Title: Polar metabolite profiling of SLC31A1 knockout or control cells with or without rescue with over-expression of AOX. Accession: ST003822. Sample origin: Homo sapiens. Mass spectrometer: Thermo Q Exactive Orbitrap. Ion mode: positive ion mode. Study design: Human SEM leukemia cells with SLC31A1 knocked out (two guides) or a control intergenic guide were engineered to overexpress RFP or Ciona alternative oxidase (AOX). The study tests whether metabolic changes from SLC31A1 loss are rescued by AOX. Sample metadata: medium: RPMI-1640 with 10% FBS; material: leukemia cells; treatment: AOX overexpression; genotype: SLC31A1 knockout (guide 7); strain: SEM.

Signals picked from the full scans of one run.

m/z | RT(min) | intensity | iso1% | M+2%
389.030 | 7.23 | 1.1e5 | - | -
301.031 | 7.23 | 9.1e4 | - | -
149.044 | 7.23 | 7.3e4 | - | -
144.029 | 7.23 | 7.2e4 | - | -
199.060 | 7.23 | 6.8e4 | - | -
207.124 | 7.23 | 6.1e4 | - | -
123.044 | 7.26 | 3.7e5 | - | -
156.075 | 7.26 | 3.4e5 | - | -
444.148 | 7.26 | 3.2e5 | - | -
256.082 | 7.26 | 2.3e5 | - | -
150.102 | 7.26 | 1.2e5 | - | -
256.111 | 7.26 | 1.0e5 | - | -
255.985 | 7.26 | 9.0e4 | - | -
319.076 | 7.26 | 8.1e4 | - | -
120.069 | 7.26 | 6.9e4 | - | -
326.084 | 7.26 | 6.8e4 | - | -
260.124 | 7.26 | 6.3e4 | - | -
307.113 | 7.26 | 5.8e4 | - | -
342.128 | 7.26 | 4.8e4 | - | -
159.186 | 7.26 | 4.7e4 | - | -
383.137 | 7.28 | 1.7e5 | - | -
147.044 | 7.28 | 1.4e5 | - | -
155.034 | 7.28 | 1.2e5 | - | -
189.123 | 7.28 | 9.9e4 | - | -
377.087 | 7.28 | 8.4e4 | - | -
233.135 | 7.28 | 7.7e4 | - | -
118.065 | 7.28 | 7.2e4 | - | -
133.069 | 7.28 | 6.0e4 | - | -
207.106 | 7.28 | 5.2e4 | - | -
466.154 | 7.28 | 4.8e4 | - | -
164.055 | 7.31 | 3.6e5 | - | -
201.051 | 7.31 | 2.7e5 | - | -
119.049 | 7.31 | 1.7e5 | - | -
146.081 | 7.31 | 1.5e5 | - | -
327.102 | 7.31 | 1.5e5 | - | -
318.117 | 7.31 | 1.0e5 | - | -
144.096 | 7.31 | 1.0e5 | - | -
144.138 | 7.31 | 8.9e4 | - | -
420.318 | 7.31 | 7.8e4 | - | -
129.092 | 7.31 | 7.4e4 | - | -
444.378 | 7.31 | 6.0e4 | - | -
128.071 | 7.33 | 2.1e5 | - | -
153.066 | 7.33 | 2.0e5 | - | -
148.087 | 7.33 | 1.2e5 | - | -
786.158 | 7.33 | 1.2e5 | - | -
302.086 | 7.33 | 1.1e5 | - | -
194.092 | 7.33 | 9.4e4 | - | -
172.116 | 7.33 | 6.6e4 | - | -
256.115 | 7.33 | 5.6e4 | - | -
285.071 | 7.36 | 1.9e5 | - | -
332.144 | 7.36 | 1.8e5 | - | -
123.040 | 7.36 | 1.0e5 | - | -
234.077 | 7.36 | 1.0e5 | - | -
344.096 | 7.36 | 8.3e4 | - | -
160.097 | 7.36 | 6.3e4 | - | -
163.075 | 7.36 | 5.5e4 | - | -
107.060 | 7.36 | 5.1e4 | - | -
304.150 | 7.36 | 4.9e4 | - | -
190.035 | 7.38 | 3.4e5 | - | -
123.079 | 7.38 | 2.3e5 | - | -
233.113 | 7.38 | 2.0e5 | - | -
163.071 | 7.38 | 6.2e4 | - | -
296.085 | 7.38 | 4.9e4 | - | -
208.045 | 7.41 | 1.9e5 | - | -
170.129 | 7.41 | 1.8e5 | - | -
203.122 | 7.41 | 1.5e5 | - | -
322.102 | 7.41 | 1.4e5 | - | -
229.154 | 7.41 | 7.2e4 | - | -
229.199 | 7.41 | 5.1e4 | - | -
182.092 | 7.41 | 5.0e4 | - | -
75.055 | 7.41 | 4.9e4 | - | -
218.085 | 7.41 | 4.8e4 | - | -
79.029 | 7.41 | 3.7e4 | - | -
390.102 | 7.43 | 1.9e5 | - | -
303.118 | 7.43 | 1.2e5 | - | -
183.124 | 7.43 | 8.0e4 | - | -
261.108 | 7.46 | 2.0e5 | - | -
286.055 | 7.46 | 7.9e4 | - | -
379.086 | 7.46 | 7.0e4 | - | -
195.088 | 7.46 | 6.4e4 | - | -
168.069 | 7.46 | 6.4e4 | - | -
89.071 | 7.46 | 5.4e4 | - | -
89.034 | 7.48 | 1.2e5 | - | -
400.097 | 7.48 | 6.9e4 | - | -
232.129 | 7.51 | 7.5e4 | - | -
209.059 | 7.51 | 5.9e4 | - | -
218.114 | 7.51 | 4.8e4 | - | -
146.165 | 7.51 | 3.8e4 | - | -
206.066 | 7.54 | 1.6e5 | - | -
319.112 | 7.54 | 9.3e4 | - | -
318.079 | 7.54 | 6.7e4 | - | -
721.501 | 7.54 | 5.0e4 | - | -
288.119 | 7.54 | 4.4e4 | - | -
358.367 | 7.54 | 4.1e4 | - | -
164.067 | 7.56 | 1.6e5 | - | -
385.073 | 7.56 | 8.1e4 | - | -
177.160 | 7.56 | 7.2e4 | - | -
135.076 | 7.56 | 5.3e4 | - | -
257.066 | 7.56 | 4.5e4 | - | -
372.091 | 7.56 | 4.2e4 | - | -
253.111 | 7.59 | 8.2e4 | - | -
338.097 | 7.59 | 4.7e4 | - | -
194.118 | 7.61 | 1.6e5 | - | -
167.154 | 7.61 | 5.1e4 | - | -
318.128 | 7.64 | 1.9e5 | - | -
160.133 | 7.64 | 1.6e5 | - | -
144.102 | 7.64 | 7.3e4 | - | -
413.067 | 7.64 | 6.0e4 | - | -
459.070 | 7.64 | 4.9e4 | - | -
246.097 | 7.66 | 3.0e5 | - | -
448.118 | 7.66 | 1.2e5 | - | -
447.112 | 7.66 | 1.1e5 | - | -
367.016 | 7.66 | 1.1e5 | - | -
510.145 | 7.66 | 9.8e4 | - | -
385.134 | 7.66 | 9.3e4 | - | -
249.080 | 7.66 | 8.6e4 | - | -
212.055 | 7.66 | 6.6e4 | - | -
221.085 | 7.66 | 6.5e4 | - | -
379.097 | 7.66 | 5.4e4 | - | -
400.143 | 7.66 | 5.1e4 | - | -
202.180 | 7.66 | 4.6e4 | - | -
168.077 | 7.69 | 3.2e5 | - | -
209.003 | 7.69 | 5.2e4 | - | -
170.118 | 7.69 | 5.0e4 | - | -
391.086 | 7.71 | 2.1e5 | - | -
306.074 | 7.71 | 8.5e4 | - | -
292.083 | 7.74 | 8.6e4 | - | -
512.160 | 7.74 | 6.4e4 | - | -
477.080 | 7.74 | 6.1e4 | - | -
178.123 | 7.76 | 1.2e5 | - | -
373.075 | 7.76 | 7.3e4 | - | -
387.089 | 7.76 | 7.0e4 | - | -
308.097 | 7.76 | 6.1e4 | - | -
301.066 | 7.76 | 6.0e4 | - | -
458.085 | 7.76 | 5.7e4 | - | -
372.091 | 7.76 | 5.1e4 | - | -
158.092 | 7.79 | 1.3e5 | - | -
273.119 | 7.79 | 1.3e5 | - | -
290.086 | 7.79 | 7.3e4 | - | -
256.045 | 7.79 | 6.1e4 | - | -
354.082 | 7.81 | 2.7e5 | - | -
359.038 | 7.81 | 2.3e5 | - | -
243.097 | 7.81 | 1.2e5 | - | -
213.124 | 7.81 | 1.1e5 | - | -
171.040 | 7.81 | 1.1e5 | - | -
434.079 | 7.81 | 1.0e5 | - | -
415.097 | 7.81 | 9.2e4 | - | -
148.097 | 7.81 | 8.8e4 | - | -
121.040 | 7.81 | 6.2e4 | - | -
287.087 | 7.81 | 6.1e4 | - | -
312.092 | 7.81 | 5.6e4 | - | -
286.139 | 7.81 | 5.3e4 | - | -
163.071 | 7.84 | 3.0e5 | - | -
316.063 | 7.84 | 1.1e5 | - | -
200.103 | 7.84 | 1.0e5 | - | -
412.097 | 7.84 | 8.7e4 | - | -
244.129 | 7.84 | 8.4e4 | - | -
370.133 | 7.84 | 8.2e4 | - | -
120.070 | 7.84 | 8.0e4 | - | -
528.101 | 7.84 | 7.8e4 | - | -
122.070 | 7.84 | 7.0e4 | - | -
225.087 | 7.84 | 5.8e4 | - | -
241.082 | 7.84 | 5.8e4 | - | -
170.081 | 7.84 | 5.5e4 | - | -
385.126 | 7.86 | 2.4e5 | - | -
349.086 | 7.86 | 1.9e5 | - | -
500.105 | 7.86 | 1.6e5 | - | -
330.129 | 7.86 | 1.2e5 | - | -
363.139 | 7.86 | 1.0e5 | - | -
221.065 | 7.86 | 1.0e5 | - | -
220.129 | 7.86 | 6.7e4 | - | -
325.063 | 7.86 | 5.6e4 | - | -
195.061 | 7.88 | 2.3e5 | - | -
331.043 | 7.88 | 2.2e5 | - | -
277.074 | 7.88 | 2.0e5 | - | -
191.982 | 7.88 | 1.4e5 | - | -
332.061 | 7.88 | 1.4e5 | - | -
326.088 | 7.88 | 1.4e5 | - | -
217.071 | 7.88 | 1.0e5 | - | -
178.035 | 7.88 | 9.4e4 | - | -
333.059 | 7.88 | 8.8e4 | - | -
198.040 | 7.88 | 8.1e4 | - | -
151.029 | 7.88 | 7.3e4 | - | -
298.093 | 7.91 | 2.7e5 | - | -
149.027 | 7.91 | 1.8e5 | - | -
192.035 | 7.91 | 1.4e5 | - | -
502.121 | 7.91 | 1.1e5 | - | -
247.129 | 7.91 | 9.9e4 | - | -
374.106 | 7.91 | 8.7e4 | - | -
250.988 | 7.91 | 8.3e4 | - | -
400.123 | 7.91 | 7.9e4 | - | -
297.098 | 7.91 | 7.8e4 | - | -
325.031 | 7.91 | 7.6e4 | - | -
306.129 | 7.93 | 3.1e5 | - | -
376.134 | 7.93 | 2.7e5 | - | -
363.091 | 7.93 | 2.5e5 | - | -
159.076 | 7.93 | 2.3e5 | - | -
471.112 | 7.93 | 1.3e5 | - | -
360.139 | 7.93 | 9.8e4 | - | -
322.112 | 7.93 | 9.4e4 | - | -
